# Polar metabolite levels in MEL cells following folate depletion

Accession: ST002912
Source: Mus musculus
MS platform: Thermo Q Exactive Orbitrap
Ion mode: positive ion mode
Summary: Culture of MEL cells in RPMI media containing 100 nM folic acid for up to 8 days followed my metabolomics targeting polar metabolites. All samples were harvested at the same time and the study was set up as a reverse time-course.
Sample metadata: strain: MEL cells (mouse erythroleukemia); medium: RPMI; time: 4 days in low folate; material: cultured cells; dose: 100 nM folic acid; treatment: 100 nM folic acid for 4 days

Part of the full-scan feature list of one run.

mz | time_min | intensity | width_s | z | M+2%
400.081 | 9.78 | 1.7e5 | 5 | - | -
346.061 | 9.79 | 3.1e5 | 16 | - | -
545.128 | 9.79 | 6.9e4 | 9 | - | -
148.049 | 9.81 | 6.1e5 | 11 | - | -
368.091 | 9.81 | 6.0e5 | 20 | - | -
148.120 | 9.81 | 5.1e5 | 9 | - | -
362.039 | 9.81 | 4.8e5 | 7 | - | -
318.085 | 9.81 | 3.9e5 | 10 | - | -
464.135 | 9.81 | 2.9e5 | 11 | - | -
420.072 | 9.81 | 2.8e5 | 7 | - | -
367.095 | 9.81 | 2.8e5 | 7 | - | -
493.091 | 9.81 | 2.2e5 | 9 | 1 | -
253.111 | 9.81 | 2.1e5 | 5 | - | -
329.005 | 9.81 | 1.7e5 | 7 | - | -
148.000 | 9.85 | 5.6e5 | 16 | - | -
477.113 | 9.85 | 4.1e5 | 9 | 1 | -
353.096 | 9.85 | 4.0e5 | 10 | 1 | -
131.047 | 9.85 | 3.8e5 | 11 | - | -
71.073 | 9.85 | 3.8e5 | 16 | - | -
421.110 | 9.85 | 2.7e5 | 14 | - | -
265.080 | 9.85 | 2.5e5 | 7 | - | -
420.318 | 9.85 | 2.2e5 | 7 | - | -
451.125 | 9.85 | 1.9e5 | 5 | - | -
389.121 | 9.87 | 7.1e5 | 11 | 1 | -
427.106 | 9.87 | 6.5e5 | 11 | 1 | -
500.149 | 9.87 | 3.7e5 | 11 | 1 | -
378.123 | 9.87 | 7.8e4 | 11 | - | -
481.116 | 9.87 | 5.6e4 | 11 | - | -
85.028 | 9.89 | 6.5e5 | 18 | - | -
395.161 | 9.89 | 4.1e5 | 15 | 1 | -
345.077 | 9.89 | 3.0e5 | 14 | - | -
319.080 | 9.89 | 2.8e5 | 9 | - | -
375.249 | 9.89 | 2.6e5 | 7 | - | -
446.068 | 9.91 | 6.1e5 | 15 | 1 | -
480.113 | 9.93 | 6.4e5 | 8 | - | -
516.126 | 9.93 | 2.8e5 | 11 | - | -
760.583 | 9.93 | 2.5e5 | 9 | - | -
295.113 | 9.93 | 2.2e5 | 7 | - | -
287.564 | 9.93 | 2.1e5 | 7 | - | -
470.143 | 9.93 | 2.0e5 | 9 | - | -
263.002 | 9.93 | 2.0e5 | 15 | - | -
369.072 | 9.93 | 1.8e5 | 7 | - | -
211.056 | 9.96 | 6.0e5 | 14 | - | -
560.078 | 9.96 | 5.5e5 | 14 | - | -
148.079 | 9.96 | 4.2e5 | 11 | - | -
263.049 | 9.96 | 3.6e5 | 10 | 1 | -
297.588 | 9.96 | 3.4e5 | 7 | - | -
445.072 | 9.96 | 2.2e5 | 7 | - | -
479.131 | 9.96 | 2.1e5 | 7 | - | -
433.331 | 9.96 | 1.5e5 | 14 | - | -
345.105 | 9.98 | 6.5e5 | 14 | 1 | -
291.068 | 10.00 | 1.5e5 | 9 | - | -
302.084 | 10.00 | 1.5e5 | 8 | - | -
325.119 | 10.00 | 1.3e5 | 7 | - | -
482.197 | 10.00 | 1.2e5 | 9 | 1 | -
369.094 | 10.00 | 1.2e5 | 18 | - | -
348.051 | 10.00 | 1.2e5 | 5 | - | -
353.120 | 10.00 | 1.1e5 | 161 | - | -
405.198 | 10.00 | 1.1e5 | 11 | - | -
318.176 | 10.00 | 1.1e5 | 14 | - | -
382.075 | 10.00 | 1.0e5 | 7 | - | -
284.032 | 10.00 | 1.0e5 | 11 | - | -
449.116 | 10.00 | 9.7e4 | 7 | 1 | -
285.119 | 10.02 | 1.5e5 | 13 | - | -
298.039 | 10.04 | 6.5e5 | 23 | - | -
360.150 | 10.04 | 5.9e5 | 14 | 1 | -
351.041 | 10.04 | 4.8e5 | 9 | 1 | -
281.062 | 10.04 | 3.7e5 | 21 | - | -
194.066 | 10.04 | 3.4e5 | 14 | - | -
297.043 | 10.04 | 2.3e5 | 10 | - | -
256.013 | 10.04 | 2.2e5 | 10 | - | -
266.087 | 10.04 | 2.2e5 | 13 | - | -
303.067 | 10.04 | 2.1e5 | 10 | - | -
129.018 | 10.04 | 1.9e5 | 14 | - | -
391.018 | 10.04 | 1.6e5 | 7 | - | -
90.091 | 10.04 | 1.6e5 | 18 | - | -
286.113 | 10.04 | 1.5e5 | 7 | - | -
278.087 | 10.04 | 1.4e5 | 9 | - | -
374.096 | 10.04 | 1.3e5 | 9 | - | -
383.039 | 10.04 | 1.3e5 | 9 | - | -
441.138 | 10.04 | 1.1e5 | 14 | - | -
393.290 | 10.04 | 9.8e4 | 222 | - | -
358.980 | 10.04 | 9.1e4 | 5 | - | -
406.115 | 10.04 | 8.9e4 | 7 | - | -
535.122 | 10.04 | 8.7e4 | 18 | - | -
504.180 | 10.04 | 8.7e4 | 7 | - | -
304.069 | 10.04 | 8.5e4 | 7 | - | -
319.044 | 10.04 | 8.2e4 | 9 | - | -
394.352 | 10.04 | 7.7e4 | 7 | - | -
490.176 | 10.06 | 1.3e5 | 16 | - | -
326.070 | 10.06 | 7.4e4 | 23 | - | -
74.024 | 10.08 | 5.6e5 | 14 | - | -
199.021 | 10.08 | 3.0e5 | 11 | - | -
219.097 | 10.08 | 2.8e5 | 11 | - | -
162.076 | 10.08 | 2.7e5 | 21 | - | -
89.107 | 10.08 | 2.6e5 | 16 | - | -
279.159 | 10.08 | 2.4e5 | 234 | - | -
72.081 | 10.08 | 2.2e5 | 23 | - | -
179.048 | 10.08 | 2.2e5 | 11 | - | -
271.103 | 10.08 | 2.1e5 | 13 | - | -
132.102 | 10.08 | 2.0e5 | 174 | - | -
214.986 | 10.08 | 1.6e5 | 11 | - | -
332.046 | 10.08 | 1.5e5 | 11 | - | -
375.040 | 10.08 | 1.3e5 | 11 | - | -
327.008 | 10.08 | 1.3e5 | 9 | - | -
348.024 | 10.08 | 1.3e5 | 9 | - | -
365.105 | 10.08 | 1.3e5 | 14 | - | -
274.068 | 10.08 | 1.2e5 | 10 | - | -
253.008 | 10.08 | 9.6e4 | 7 | - | -
482.405 | 10.08 | 9.2e4 | 11 | - | -
381.079 | 10.08 | 7.6e4 | 14 | - | -
297.084 | 10.08 | 6.7e4 | 7 | - | -
262.139 | 10.08 | 6.4e4 | 9 | - | -
352.054 | 10.08 | 6.1e4 | 7 | - | -
292.114 | 10.08 | 5.8e4 | 7 | - | -
283.068 | 10.08 | 5.5e4 | 7 | - | -
309.129 | 10.10 | 2.2e5 | 14 | 1 | -
328.125 | 10.10 | 8.1e4 | 9 | - | -
265.111 | 10.12 | 6.7e5 | 43 | - | -
450.019 | 10.12 | 4.9e5 | 8 | 1 | -
340.027 | 10.12 | 3.6e5 | 32 | - | -
174.040 | 10.12 | 3.0e5 | 48 | - | -
302.063 | 10.12 | 2.6e5 | 17 | - | -
468.016 | 10.12 | 2.1e5 | 13 | - | -
238.092 | 10.12 | 1.6e5 | 11 | - | -
173.021 | 10.12 | 1.6e5 | 9 | - | -
308.109 | 10.12 | 1.5e5 | 21 | - | -
814.419 | 10.12 | 1.5e5 | 11 | - | -
519.179 | 10.12 | 1.3e5 | 9 | 1 | -
409.183 | 10.12 | 1.1e5 | 9 | - | -
252.108 | 10.12 | 1.1e5 | 16 | - | -
291.640 | 10.12 | 1.0e5 | 22 | - | -
256.175 | 10.12 | 9.9e4 | 14 | - | -
263.088 | 10.12 | 7.7e4 | 9 | - | -
506.014 | 10.12 | 7.6e4 | 9 | - | -
364.063 | 10.12 | 7.6e4 | 7 | - | -
444.308 | 10.12 | 7.1e4 | 7 | - | -
473.189 | 10.12 | 6.6e4 | 9 | - | -
289.051 | 10.12 | 6.4e4 | 7 | - | -
415.211 | 10.12 | 6.1e4 | 7 | 1 | -
256.094 | 10.14 | 1.6e5 | 22 | - | -
522.136 | 10.15 | 7.7e5 | 10 | 1 | -
165.088 | 10.15 | 4.9e5 | 18 | - | -
450.005 | 10.15 | 4.9e5 | 11 | 1 | 21
249.063 | 10.15 | 3.9e5 | 14 | - | -
491.032 | 10.15 | 3.8e5 | 13 | 1 | 8
194.118 | 10.15 | 2.7e5 | 527 | - | -
195.123 | 10.15 | 2.4e5 | 312 | - | -
282.118 | 10.15 | 1.5e5 | 21 | - | -
124.087 | 10.15 | 1.5e5 | 217 | - | -
417.048 | 10.15 | 1.2e5 | 9 | - | -
252.144 | 10.15 | 1.1e5 | 8 | - | -
286.103 | 10.15 | 9.0e4 | 30 | - | -
291.130 | 10.15 | 8.0e4 | 7 | - | -
544.118 | 10.15 | 7.3e4 | 11 | - | -
378.150 | 10.15 | 6.7e4 | 9 | - | -
272.138 | 10.15 | 6.2e4 | 7 | - | -
345.140 | 10.15 | 5.7e4 | 9 | - | -
259.238 | 10.15 | 5.5e4 | 14 | - | -
486.122 | 10.15 | 5.5e4 | 11 | - | -
361.051 | 10.19 | 7.4e5 | 11 | 1 | -
310.113 | 10.19 | 6.5e5 | 15 | 1 | -
136.062 | 10.19 | 3.9e5 | 46 | - | -
234.108 | 10.19 | 3.8e5 | 16 | - | -
284.053 | 10.19 | 2.0e5 | 16 | - | -
814.146 | 10.19 | 1.9e5 | 21 | - | -
97.029 | 10.19 | 1.8e5 | 11 | - | -
249.108 | 10.19 | 1.5e5 | 14 | - | -
511.097 | 10.19 | 1.2e5 | 9 | - | -
168.138 | 10.19 | 1.1e5 | 521 | - | -
322.043 | 10.19 | 1.0e5 | 7 | - | -
431.072 | 10.19 | 9.7e4 | 9 | - | -
221.003 | 10.19 | 8.7e4 | 9 | - | -
402.066 | 10.19 | 8.0e4 | 7 | - | -
377.026 | 10.19 | 7.9e4 | 7 | - | -
150.113 | 10.19 | 7.6e4 | 9 | - | -
251.166 | 10.19 | 6.2e4 | 7 | - | -
340.055 | 10.19 | 6.2e4 | 7 | - | -
432.238 | 10.19 | 5.8e4 | 7 | - | -
531.136 | 10.19 | 5.7e4 | 11 | - | -
324.045 | 10.19 | 5.7e4 | 5 | - | -
250.092 | 10.23 | 3.2e5 | 10 | - | -
240.108 | 10.23 | 3.0e5 | 16 | - | -
428.179 | 10.23 | 2.2e5 | 13 | 1 | -
946.149 | 10.23 | 1.8e5 | 9 | - | -
677.131 | 10.23 | 1.6e5 | 9 | - | -
214.180 | 10.23 | 1.6e5 | 240 | - | -
300.084 | 10.23 | 1.2e5 | 9 | - | -
786.599 | 10.23 | 1.2e5 | 14 | - | -
462.112 | 10.23 | 1.1e5 | 10 | - | -
349.074 | 10.23 | 1.1e5 | 14 | - | -
258.037 | 10.23 | 8.6e4 | 7 | - | -
297.067 | 10.23 | 8.1e4 | 11 | - | -
438.379 | 10.23 | 6.7e4 | 16 | - | -
532.384 | 10.23 | 6.4e4 | 39 | - | -
311.185 | 10.23 | 6.0e4 | 7 | - | -
268.154 | 10.23 | 5.7e4 | 7 | - | -
755.141 | 10.27 | 4.3e5 | 14 | - | -
157.134 | 10.27 | 2.4e5 | 118 | - | -
572.068 | 10.27 | 2.3e5 | 11 | - | -
